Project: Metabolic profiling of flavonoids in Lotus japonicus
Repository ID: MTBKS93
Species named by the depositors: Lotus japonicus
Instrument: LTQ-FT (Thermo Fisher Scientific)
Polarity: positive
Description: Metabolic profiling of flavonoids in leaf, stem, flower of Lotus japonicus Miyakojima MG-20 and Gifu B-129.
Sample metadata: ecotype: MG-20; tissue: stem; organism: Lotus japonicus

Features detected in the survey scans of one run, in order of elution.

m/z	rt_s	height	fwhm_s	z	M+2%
365.105	400	1.5e5	19	1	3
504.192	400	1.0e5	7	1	5
325.113	400	1.0e5	7	1	-
684.255	400	7.2e4	9	1	-
342.139	400	6.3e4	6	1	-
360.146	400	6.0e4	13	1	15
666.245	400	4.8e4	7	1	-
649.218	400	4.5e4	7	1	-
509.147	400	4.5e4	8	1	-
671.200	400	3.3e4	7	1	-
471.218	402	3.2e4	6	-	-
707.221	404	9.9e4	19	1	-
702.266	404	4.3e4	15	1	7
712.199	405	3.2e4	9	2	-
746.153	406	1.1e5	8	1	40
716.196	406	6.6e4	7	2	-
704.213	406	4.3e4	8	2	-
545.138	406	3.8e4	8	2	-
322.149	411	3.5e4	5	1	-
582.068	411	3.5e4	7	1	52
1123.676	415	3.7e4	23	-	-
671.183	417	8.1e4	7	1	45
305.134	418	4.7e5	8	1	2
810.916	425	5.3e4	67	-	-
496.048	425	4.7e4	5	-	-
482.069	426	5.4e4	5	-	-
483.068	426	4.9e4	5	-	-
331.197	429	3.9e4	4	-	-
228.134	430	1.9e5	5	1	-
664.116	430	1.2e5	5	1	-
403.134	430	5.9e4	5	-	-
662.213	430	4.9e4	7	1	-
345.079	430	3.5e4	5	-	-
340.124	431	1.3e5	6	1	-
666.223	431	3.4e4	5	-	-
667.169	432	1.4e5	7	1	5
706.101	433	3.6e4	6	1	-
1123.676	439	5.3e4	213	1	26
814.987	449	5.0e4	28	1	94
228.134	608	3.5e4	5	-	-
814.987	650	3.5e4	39	1	97
437.972	653	4.4e4	31	-	-
448.971	668	7.5e4	34	1	66
450.970	700	5.0e4	23	-	-
446.974	701	1.3e5	23	1	59
615.035	701	3.9e4	23	1	6
438.980	702	4.7e4	23	-	-
322.106	752	6.2e4	10	1	4
322.106	776	2.4e5	9	1	5
496.123	797	4.0e4	12	1	7
814.987	801	4.4e4	39	1	91
268.104	875	7.6e4	7	1	-
321.099	911	3.3e4	5	-	-
641.190	924	1.9e5	8	1	10
321.099	924	1.3e5	8	1	-
383.145	928	3.7e4	9	1	-
814.987	998	8.6e4	10	1	98
818.981	998	4.9e4	12	1	33
812.990	998	4.0e4	10	1	-
311.073	1099	5.4e4	11	1	-
599.158	1100	1.6e5	10	1	5
289.092	1100	4.8e4	11	1	-
444.147	1127	4.1e4	12	1	-
439.192	1128	6.6e4	11	1	-
277.139	1145	3.6e4	4	1	-
814.987	1146	4.9e4	11	1	-
282.094	1147	5.6e4	4	1	-
282.094	1151	9.5e4	4	1	-
421.621	1152	6.4e4	13	2	-
408.639	1152	5.2e4	13	2	-
421.124	1152	4.9e4	11	-	-
538.192	1153	1.2e5	13	2	-
551.173	1153	9.8e4	11	2	-
546.178	1153	8.1e4	12	2	-
422.620	1153	4.4e4	12	2	-
282.095	1154	9.2e4	9	1	-
277.139	1154	8.9e4	12	1	-
552.172	1154	5.8e4	11	1	-
541.200	1155	1.2e5	13	1	4
420.622	1155	1.2e5	13	-	-
519.218	1155	4.8e4	11	1	-
416.625	1155	4.4e4	13	2	-
550.175	1156	1.6e5	11	2	-
814.987	1163	4.8e4	11	-	-
816.984	1163	4.7e4	12	1	57
814.987	1181	5.1e4	6	1	82
260.112	1185	6.1e4	6	-	-
420.616	1185	4.0e4	5	2	-
423.122	1186	4.7e4	19	-	-
421.621	1189	2.3e5	18	-	-
416.625	1189	1.5e5	18	-	-
538.182	1189	4.7e4	18	-	-
291.069	1189	3.6e4	9	2	-
408.639	1190	1.3e5	9	2	-
539.195	1190	5.7e4	18	-	-
622.198	1190	3.3e4	17	2	-
277.139	1191	2.1e5	13	1	-
260.113	1191	1.4e5	6	1	-
563.182	1191	3.8e4	22	1	-
538.191	1192	3.9e5	18	2	-
519.218	1192	2.8e5	11	1	3
541.200	1192	2.2e5	18	1	3
551.173	1192	1.9e5	17	2	-
546.178	1192	1.5e5	16	-	-
422.620	1192	1.4e5	18	1	-
422.122	1192	1.0e5	17	-	-
422.165	1192	9.3e4	12	1	-
420.616	1192	5.7e4	11	-	-
536.245	1192	4.8e4	12	1	-
408.639	1193	1.1e5	11	2	-
417.127	1193	5.5e4	19	1	-
420.622	1193	3.8e5	18	2	-
550.175	1193	3.4e5	17	2	-
282.095	1193	2.4e5	19	1	-
291.069	1193	3.3e4	9	-	-
552.674	1194	6.6e4	12	-	-
546.679	1195	7.2e4	16	-	-
814.987	1206	4.4e4	12	1	101
480.171	1291	5.5e4	10	1	-
485.126	1291	3.3e4	10	1	-
814.987	1360	9.6e4	6	1	96
818.981	1360	4.9e4	7	1	31
812.990	1361	3.8e4	7	1	-
284.110	1362	5.3e4	6	-	-
284.110	1367	1.7e5	6	1	-
557.207	1368	3.6e4	13	-	-
542.223	1369	3.5e5	14	2	-
423.646	1369	2.1e5	16	2	-
411.663	1369	9.5e4	16	2	-
612.174	1369	6.2e4	15	1	56
540.276	1369	3.8e4	16	1	-
420.150	1369	3.7e4	17	-	-
554.206	1370	6.3e5	14	2	-
555.204	1370	3.1e5	14	2	-
550.209	1370	2.9e5	14	2	-
523.250	1370	2.9e5	12	1	2
545.231	1370	2.2e5	13	1	2
284.110	1370	1.9e5	5	1	-
424.644	1370	1.2e5	16	2	-
673.285	1370	6.1e4	14	2	-
424.181	1370	5.2e4	13	1	-
277.103	1370	4.4e4	13	2	-
555.194	1370	3.9e4	13	2	-
685.269	1370	3.3e4	12	2	-
425.644	1371	7.0e4	16	2	-
279.155	1371	1.1e5	10	1	-
672.784	1372	9.7e4	15	-	-
419.649	1372	9.4e4	17	1	-
684.767	1372	6.0e4	12	-	-
523.240	1372	3.4e4	12	1	-
576.161	1373	5.1e4	17	-	-
478.986	1378	4.1e4	10	1	107
411.074	1378	3.2e4	28	1	-
383.095	1379	4.6e4	9	1	-
378.139	1380	4.2e4	7	1	-
814.987	1381	8.7e4	9	1	95
818.981	1381	4.9e4	7	1	30
812.990	1381	4.1e4	9	1	-
441.208	1381	3.8e4	9	1	-
474.173	1392	1.4e5	10	1	2
601.210	1413	3.8e4	9	1	-
596.254	1414	5.9e4	8	1	4
436.145	1487	3.7e4	14	1	-
623.208	1490	6.3e5	8	1	5
441.100	1490	6.6e4	11	1	-
311.604	1490	4.9e4	8	2	-
609.192	1490	3.6e4	8	1	-
205.097	1491	4.1e4	11	1	-
453.296	1491	3.9e4	11	1	-
593.197	1495	2.3e5	10	1	4
448.194	1498	4.3e4	8	1	-
406.134	1499	3.9e4	10	1	-
576.149	1508	3.6e4	10	1	-
406.134	1516	5.3e4	11	1	-
375.092	1525	3.2e5	11	1	2
397.074	1525	7.2e4	11	1	-
811.090	1525	5.7e4	7	1	46
375.087	1525	4.7e4	11	-	-
771.158	1525	3.3e4	7	1	8
568.296	1569	5.7e4	7	1	5
789.208	1596	6.6e4	9	1	9
363.140	1604	4.3e4	8	1	-
525.094	1615	3.2e4	12	1	58
434.202	1616	2.4e5	11	1	1
439.157	1616	2.2e5	13	1	2
399.165	1616	9.6e4	11	1	-
855.325	1617	4.2e4	9	1	12
741.223	1631	8.5e4	7	1	9
642.221	1632	5.0e4	7	1	5
344.134	1643	3.6e4	4	-	-
363.138	1646	7.7e4	9	1	-
734.126	1647	5.8e4	8	1	56
753.132	1651	3.8e5	11	1	52
745.138	1651	1.3e5	11	1	7
710.192	1651	6.3e4	9	2	-
744.131	1651	3.9e4	11	-	-
757.127	1652	1.3e5	11	1	7
594.166	1652	1.2e5	9	1	3
713.201	1652	6.4e4	10	1	9
346.109	1652	4.0e4	11	1	13
